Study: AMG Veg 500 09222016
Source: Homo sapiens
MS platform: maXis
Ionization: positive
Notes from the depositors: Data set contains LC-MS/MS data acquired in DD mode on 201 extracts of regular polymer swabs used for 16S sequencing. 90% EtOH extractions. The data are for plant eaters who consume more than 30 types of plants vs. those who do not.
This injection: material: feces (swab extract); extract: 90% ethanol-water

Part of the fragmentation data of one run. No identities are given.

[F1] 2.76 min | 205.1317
No.,peak_mz,Int.
1,92.964,12.3
2,99.076,15.8
3,143.087,15.3
4,164.855,18.2
5,165.070,12.3
6,178.115,21.7
7,179.120,12.3
8,186.125,13.8
9,189.025,14.3
10,205.129,100.0

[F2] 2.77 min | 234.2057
No.,peak_mz,Int.
1,81.068,7.1
2,93.068,6.6
3,97.006,9.2
4,102.053,9.2
5,107.083,8.4
6,117.073,7.1
7,118.081,8.9
8,123.165,3.4
9,125.060,4.5
10,137.961,6.1
11,157.091,9.2
12,161.070,13.2
13,186.187,57.6
14,234.203,100.0

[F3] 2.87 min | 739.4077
No.,peak_mz,Int.
1,129.069,1.9
2,133.064,1.7
3,133.086,3.8
4,173.104,1.5
5,177.112,1.6
6,180.107,3.1
7,215.122,2.3
8,395.227,1.7
9,551.309,1.6
10,569.321,1.5
11,736.444,1.9
12,737.335,1.5
13,737.434,1.6
14,739.408,100.0

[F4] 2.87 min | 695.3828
No.,peak_mz,Int.
1,89.060,5.4
2,133.085,3.1
3,199.130,3.1
4,234.076,3.0
5,251.146,2.6
6,252.150,2.9
7,297.151,3.0
8,349.190,3.1
9,353.210,2.8
10,403.129,2.5
11,613.291,2.6
12,692.410,2.6
13,693.387,3.5
14,695.385,100.0

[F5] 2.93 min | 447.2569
No.,peak_mz,Int.
1,89.060,2.0
2,119.084,1.6
3,128.071,2.3
4,133.088,2.4
5,145.100,2.6
6,161.133,3.8
7,255.209,2.1
8,273.219,2.5
9,428.316,3.7
10,430.332,42.4
11,431.333,9.5
12,432.337,1.9
13,445.238,3.8
14,447.256,100.0

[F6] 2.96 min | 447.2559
No.,peak_mz,Int.
1,128.070,9.2
2,133.099,2.4
3,156.100,4.6
4,159.116,2.7
5,161.130,6.6
6,187.151,2.5
7,199.134,2.8
8,255.214,3.2
9,273.215,2.8
10,428.316,9.6
11,430.331,55.6
12,431.334,16.5
13,445.249,4.9
14,447.257,100.0

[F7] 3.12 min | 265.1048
No.,peak_mz,Int.
1,81.070,12.6
2,107.046,11.1
3,121.074,11.1
4,123.041,8.8
5,134.059,12.0
6,134.097,12.3
7,151.075,8.8
8,152.044,9.4
9,166.085,9.9
10,204.129,11.7
11,224.167,8.2
12,249.121,14.0
13,263.085,9.1
14,265.106,100.0

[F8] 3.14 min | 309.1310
No.,peak_mz,Int.
1,86.097,9.3
2,93.070,12.6
3,107.084,9.7
4,115.058,10.7
5,116.072,7.6
6,123.082,9.9
7,125.095,12.4
8,145.101,7.8
9,159.065,8.1
10,165.111,12.8
11,246.204,8.5
12,249.110,8.9
13,249.153,8.3
14,309.129,100.0

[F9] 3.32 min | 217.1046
No.,peak_mz,Int.
1,106.058,5.4
2,127.110,5.0
3,188.200,6.2
4,198.186,12.4
5,199.168,6.8
6,200.171,5.4
7,202.029,6.6
8,217.103,100.0

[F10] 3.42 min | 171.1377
No.,peak_mz,Int.
1,109.101,9.7
2,171.137,100.0

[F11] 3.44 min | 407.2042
No.,peak_mz,Int.
1,81.069,12.1
2,171.138,21.5
3,204.069,12.9
4,205.077,30.1
5,206.085,21.1
6,263.082,85.9
7,264.090,13.1
8,281.083,14.7
9,309.087,41.3
10,310.084,14.3
11,347.184,33.1
12,349.210,15.9
13,371.253,15.3
14,407.205,100.0

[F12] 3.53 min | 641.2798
No.,peak_mz,Int.
1,97.064,5.4
2,119.083,6.1
3,121.100,6.4
4,129.068,7.6
5,131.083,13.7
6,133.095,7.6
7,145.099,7.5
8,199.147,22.1
9,401.191,8.5
10,462.219,6.4
11,521.237,6.2
12,638.280,5.8
13,639.298,83.7
14,641.279,100.0

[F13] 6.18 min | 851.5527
No.,peak_mz,Int.
1,311.292,3.7
2,807.995,4.3
3,847.538,2.1
4,849.554,100.0
5,851.550,51.7

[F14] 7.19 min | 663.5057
No.,peak_mz,Int.
1,171.138,92.6
2,172.142,7.5
3,199.168,6.1
4,227.201,5.8
5,255.232,100.0
6,256.235,15.5

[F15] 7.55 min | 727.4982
No.,peak_mz,Int.
1,227.199,5.5
2,255.231,1.7
3,311.296,1.9
4,319.139,3.1
5,413.256,1.6
6,443.293,1.3
7,457.277,2.5
8,473.268,1.6
9,501.304,19.6
10,502.310,7.4
11,529.341,1.3
12,724.544,1.5
13,725.525,1.3
14,727.498,100.0

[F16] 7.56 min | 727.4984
No.,peak_mz,Int.
1,227.203,3.1
2,228.200,1.6
3,319.138,2.0
4,413.252,3.1
5,427.427,2.3
6,443.299,1.6
7,457.277,2.2
8,473.268,2.3
9,501.301,15.7
10,502.316,2.4
11,527.320,1.6
12,724.547,2.2
13,725.536,1.6
14,727.496,100.0

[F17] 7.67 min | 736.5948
No.,peak_mz,Int.
1,133.086,2.4
2,143.106,9.8
3,199.168,2.0
4,227.200,31.5
5,228.205,1.2
6,255.229,4.7
7,283.260,3.9
8,311.296,4.4
9,312.302,2.1
10,359.264,1.3
11,367.360,5.5
12,368.360,1.1
13,499.437,1.2
14,736.594,100.0

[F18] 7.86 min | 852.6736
No.,peak_mz,Int.
1,171.138,46.8
2,172.141,5.1
3,227.200,19.5
4,228.201,2.0
5,255.232,23.5
6,256.234,5.1
7,283.262,6.7
8,284.265,2.0
9,311.294,59.1
10,312.297,9.2
11,807.997,5.5
12,848.718,1.8
13,849.720,2.2
14,852.677,100.0

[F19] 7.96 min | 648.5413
No.,peak_mz,Int.
1,91.058,2.4
2,143.105,2.4
3,147.117,2.9
4,165.093,2.4
5,172.140,2.1
6,183.180,2.4
7,227.201,45.9
8,228.203,4.3
9,295.262,2.2
10,311.293,3.9
11,371.252,4.9
12,600.524,2.3
13,645.436,2.9
14,648.540,100.0

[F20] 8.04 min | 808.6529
No.,peak_mz,Int.
1,171.139,1.5
2,199.171,7.4
3,200.171,2.3
4,227.200,19.6
5,242.154,2.0
6,255.233,16.3
7,256.235,2.4
8,283.264,3.8
9,284.273,1.8
10,309.276,2.5
11,334.166,4.2
12,352.201,1.0
13,806.643,2.3
14,808.653,100.0

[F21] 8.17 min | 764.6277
No.,peak_mz,Int.
1,117.089,1.1
2,171.142,1.0
3,199.168,4.0
4,227.200,11.8
5,228.203,2.1
6,255.231,17.4
7,256.233,3.8
8,283.262,1.8
9,309.281,1.0
10,311.289,2.4
11,761.518,0.8
12,761.559,1.1
13,762.533,1.3
14,764.626,100.0

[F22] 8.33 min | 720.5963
No.,peak_mz,Int.
1,199.169,18.2
2,227.202,24.2
3,228.204,5.3
4,255.233,22.2
5,283.261,7.4
6,299.255,5.9
7,309.281,18.1
8,310.282,9.1
9,311.291,9.8
10,345.179,8.9
11,395.386,23.6
12,396.389,6.1
13,718.580,5.5
14,720.599,100.0

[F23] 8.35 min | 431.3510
No.,peak_mz,Int.
1,98.984,92.7
2,116.997,15.2
3,137.054,9.8
4,151.075,23.7
5,163.112,12.4
6,165.056,11.8
7,165.091,37.1
8,167.070,67.0
9,189.090,8.6
10,193.088,14.3
11,221.116,9.8
12,413.342,12.8
13,429.375,19.5
14,431.351,100.0

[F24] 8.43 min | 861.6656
No.,peak_mz,Int.
1,227.200,100.0
2,228.204,14.3
3,283.262,2.3
4,309.278,76.3
5,310.282,17.5
6,311.289,3.3
7,857.633,38.6
8,858.635,31.0
9,859.641,9.7

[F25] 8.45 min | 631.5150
No.,peak_mz,Int.
1,227.200,99.0
2,228.204,14.7
3,255.232,100.0
4,256.236,15.4
5,283.264,3.0

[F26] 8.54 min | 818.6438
No.,peak_mz,Int.
1,227.200,100.0
2,228.203,14.2
3,309.279,86.0
4,310.282,15.9
5,814.609,26.7
6,815.615,14.4
7,816.614,3.4

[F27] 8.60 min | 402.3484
No.,peak_mz,Int.
1,81.069,2.0
2,115.052,2.0
3,121.065,6.6
4,136.051,13.1
5,137.059,50.8
6,138.067,20.7
7,149.096,3.5
8,150.068,3.9
9,151.077,3.6
10,163.076,3.0
11,177.090,28.5
12,191.105,4.0
13,192.114,2.8
14,402.348,100.0

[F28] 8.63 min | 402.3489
No.,peak_mz,Int.
1,97.102,2.9
2,109.065,3.6
3,121.065,6.1
4,123.043,3.8
5,136.053,10.9
6,137.060,52.8
7,138.067,13.8
8,149.060,2.9
9,163.075,6.7
10,177.091,23.8
11,178.096,3.1
12,192.114,4.3
13,400.391,2.9
14,402.348,100.0

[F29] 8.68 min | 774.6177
No.,peak_mz,Int.
1,227.201,100.0
2,228.203,13.7
3,309.279,83.8
4,310.283,20.4
5,311.292,4.3
6,770.584,22.3
7,771.587,14.3
8,772.590,3.4

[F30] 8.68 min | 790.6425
No.,peak_mz,Int.
1,95.084,3.8
2,227.200,100.0
3,228.204,12.1
4,283.263,83.8
5,284.267,16.2
6,309.279,71.4
7,310.281,15.3
8,311.294,79.9
9,312.299,17.2
10,790.643,29.9
